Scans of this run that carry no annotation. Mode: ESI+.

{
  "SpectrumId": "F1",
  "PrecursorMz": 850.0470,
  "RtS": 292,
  "Mz": [175.990,543.965,563.973,635.989,675.979,676.974,807.998,808.995,810.000,810.164,850.044],
  "y": [5,8,15,5,11,4,100,15,6,4,23]
}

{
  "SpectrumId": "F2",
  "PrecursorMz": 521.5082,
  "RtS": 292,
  "Mz": [86.096,119.085,125.004,184.072,185.074,341.298,406.952,462.952,471.228,498.497,498.764,507.499,509.998],
  "y": [4,6,7,100,6,5,5,6,5,11,5,12,4]
}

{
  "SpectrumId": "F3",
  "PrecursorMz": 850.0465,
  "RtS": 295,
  "Mz": [158.093,185.949,194.000,245.933,359.947,397.198,451.948,477.184,610.672,667.043,675.995,694.009,765.017,797.219,806.535,807.995,808.997,850.052],
  "y": [5,5,5,7,7,5,5,6,5,6,16,9,5,5,5,100,11,49]
}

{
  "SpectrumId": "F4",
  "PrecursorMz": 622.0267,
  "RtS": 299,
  "Mz": [125.989,131.957,259.159,287.949,289.948,332.928,381.863,401.773,411.947,452.480,462.092,465.661,517.175,521.369,539.996,552.230,620.373,622.027],
  "y": [7,6,6,11,8,6,6,6,6,6,6,6,6,6,7,11,9,100]
}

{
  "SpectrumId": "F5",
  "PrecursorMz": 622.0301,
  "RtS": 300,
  "Mz": [207.761,238.949,243.934,250.939,268.037,285.962,325.289,331.898,331.957,358.936,427.000,472.789,476.003,534.259,540.019,572.202,582.628,622.029],
  "y": [6,5,7,9,5,9,7,7,5,5,6,5,7,9,7,5,6,100]
}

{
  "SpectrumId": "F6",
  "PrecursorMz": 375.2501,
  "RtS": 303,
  "Mz": [132.987,137.033,200.919,203.054,206.027,292.881,295.356,296.095,312.892,334.022,343.923,345.151,351.217,354.896,355.433,359.654,373.229,375.248],
  "y": [5,8,6,6,5,6,5,11,5,6,5,7,7,9,6,5,6,100]
}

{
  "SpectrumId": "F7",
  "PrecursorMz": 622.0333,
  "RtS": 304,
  "Mz": [83.021,186.960,206.090,216.912,222.865,229.988,245.914,245.939,270.780,379.794,403.066,405.090,415.866,475.992,596.571,619.373,620.372,622.027],
  "y": [7,7,6,6,6,7,8,8,7,7,7,8,7,8,7,7,16,100]
}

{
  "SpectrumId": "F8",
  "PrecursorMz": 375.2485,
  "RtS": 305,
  "Mz": [136.999,161.015,176.984,187.151,194.097,223.962,226.907,249.114,256.814,312.902,327.114,331.203,332.945,338.912,351.992,358.185,368.843,375.249],
  "y": [10,9,9,12,12,10,11,9,10,9,10,10,9,9,8,12,9,100]
}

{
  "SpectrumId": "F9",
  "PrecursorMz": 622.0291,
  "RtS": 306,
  "Mz": [104.105,162.965,189.968,393.986,404.486,448.940,452.844,475.996,477.984,487.908,535.778,540.015,562.885,581.453,590.939,600.581,619.378,622.029],
  "y": [14,5,7,5,5,11,7,7,8,6,7,11,5,5,6,6,7,100]
}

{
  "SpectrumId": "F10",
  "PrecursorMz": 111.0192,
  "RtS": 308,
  "Mz": [82.064,87.002,88.023,93.017,96.010,97.009,97.028,98.006,99.015,106.014],
  "y": [18,47,72,22,100,98,77,25,56,21]
}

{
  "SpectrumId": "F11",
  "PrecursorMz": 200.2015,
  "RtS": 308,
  "Mz": [80.950,83.087,84.076,114.936,149.940,157.015,166.999,171.985,176.972,176.985,186.020,193.025,200.203],
  "y": [8,6,6,8,5,11,7,9,10,13,7,6,100]
}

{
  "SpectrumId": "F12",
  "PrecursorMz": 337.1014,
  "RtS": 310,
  "Mz": [83.021,157.018,158.931,165.983,178.888,204.932,208.940,209.191,235.101,255.999,288.994,305.205,306.940,308.906,316.223,330.408,331.214,337.102],
  "y": [10,10,12,11,12,11,11,12,16,13,14,12,12,15,17,11,10,100]
}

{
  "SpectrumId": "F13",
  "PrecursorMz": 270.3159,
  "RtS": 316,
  "Mz": [99.118,133.100,186.944,198.106,203.984,228.231,229.216,229.913,270.312],
  "y": [8,17,9,6,5,15,13,8,100]
}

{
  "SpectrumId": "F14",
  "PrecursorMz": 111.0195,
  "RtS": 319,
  "Mz": [79.995,87.005,88.001,88.023,96.007,97.009,100.016,102.954,104.999,108.014],
  "y": [26,88,33,63,100,19,26,23,28,48]
}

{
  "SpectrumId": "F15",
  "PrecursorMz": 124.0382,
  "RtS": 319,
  "Mz": [79.038,124.040],
  "y": [11,100]
}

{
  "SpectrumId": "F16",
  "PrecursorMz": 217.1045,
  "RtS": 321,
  "Mz": [133.928,151.937,153.936,165.010,169.943,169.987,170.984,174.956,174.985,177.007,192.971,193.015,193.971,194.959,195.014,203.021,211.013,217.103],
  "y": [11,11,5,6,4,4,8,10,8,9,4,12,5,4,14,4,4,100]
}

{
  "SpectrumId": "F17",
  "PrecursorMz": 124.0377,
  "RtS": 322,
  "Mz": [88.021,101.028,124.039],
  "y": [6,7,100]
}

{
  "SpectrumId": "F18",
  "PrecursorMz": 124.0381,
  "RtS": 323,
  "Mz": [82.019,84.959,124.039],
  "y": [10,8,100]
}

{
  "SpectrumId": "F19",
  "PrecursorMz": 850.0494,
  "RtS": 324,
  "Mz": [246.917,451.954,531.376,543.965,563.969,675.979,807.869,808.001,809.004,810.043,850.045],
  "y": [5,5,5,5,5,18,4,100,12,5,26]
}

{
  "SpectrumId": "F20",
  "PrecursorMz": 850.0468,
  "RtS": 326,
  "Mz": [164.965,236.964,309.114,319.932,342.873,431.953,443.001,452.925,523.957,563.975,655.981,675.976,695.776,788.119,808.005,809.006,845.416,850.048],
  "y": [6,5,5,7,5,6,5,5,7,9,11,9,4,4,100,24,5,29]
}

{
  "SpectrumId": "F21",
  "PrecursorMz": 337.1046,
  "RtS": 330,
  "Mz": [111.007,143.994,192.004,197.998,204.983,221.018,224.012,243.000,249.943,262.847,274.984,279.237,282.226,295.256,312.123,330.932,331.231,337.108],
  "y": [12,13,17,14,16,11,18,12,17,12,14,12,12,11,11,12,13,100]
}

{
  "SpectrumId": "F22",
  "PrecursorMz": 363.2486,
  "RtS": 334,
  "Mz": [134.996,163.047,174.942,211.938,242.962,265.148,284.989,303.958,310.017,319.984,332.056,338.826,339.211,339.388,357.030,358.429,359.247,363.250],
  "y": [9,9,12,12,9,13,10,13,9,12,15,10,10,11,10,11,11,100]
}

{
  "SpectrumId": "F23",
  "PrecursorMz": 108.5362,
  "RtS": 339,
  "Mz": [86.008,87.005,98.009,99.945,106.039],
  "y": [50,94,100,26,48]
}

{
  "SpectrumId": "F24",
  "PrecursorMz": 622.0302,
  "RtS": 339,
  "Mz": [206.971,210.928,229.920,289.945,323.038,349.964,428.893,435.040,477.985,486.903,516.043,523.970,525.329,540.011,557.573,602.165,619.380,622.026],
  "y": [5,8,5,4,5,5,4,5,5,4,4,4,5,7,5,4,6,100]
}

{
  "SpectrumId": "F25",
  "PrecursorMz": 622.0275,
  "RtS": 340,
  "Mz": [242.944,243.942,245.927,287.868,289.946,312.889,373.961,447.022,448.029,527.059,528.914,552.825,568.494,586.654,601.493,619.367,619.452,622.030],
  "y": [6,8,17,6,8,8,8,6,9,6,7,6,6,7,6,6,7,100]
}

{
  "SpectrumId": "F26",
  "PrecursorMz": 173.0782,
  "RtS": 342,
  "Mz": [122.019,131.928,147.085,149.940,149.958,150.014,151.014,151.974,154.941,155.105,157.111,161.945,167.947,173.078],
  "y": [13,9,6,21,7,43,11,8,5,7,10,9,10,100]
}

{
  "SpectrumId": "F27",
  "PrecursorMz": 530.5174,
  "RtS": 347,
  "Mz": [177.112,211.064,249.995,278.973,293.004,323.048,327.187,332.898,352.423,371.081,374.908,376.120,469.398,470.932,490.015,491.521,507.509,511.028],
  "y": [55,44,44,42,38,39,36,36,38,38,38,42,42,52,44,45,55,100]
}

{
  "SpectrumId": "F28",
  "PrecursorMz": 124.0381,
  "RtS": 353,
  "Mz": [80.050,84.957,89.019,124.038],
  "y": [16,4,11,100]
}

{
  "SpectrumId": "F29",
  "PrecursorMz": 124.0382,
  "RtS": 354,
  "Mz": [84.958,106.030,124.039],
  "y": [15,9,100]
}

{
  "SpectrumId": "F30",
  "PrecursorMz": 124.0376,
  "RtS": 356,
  "Mz": [116.970,117.961,124.038],
  "y": [4,3,100]
}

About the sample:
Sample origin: Mus musculus
Mass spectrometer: Bruker impact HD (Q-TOF)
Preparation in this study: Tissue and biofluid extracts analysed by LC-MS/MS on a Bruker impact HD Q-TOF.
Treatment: poly(I:C) (maternal immune stimulation)
Time: embryonic day 17.5
Project: Maternal and fetal metabolites during MIA (mouse) E17.5
Keywords: Microbiome, pregnancy, fetomaternal
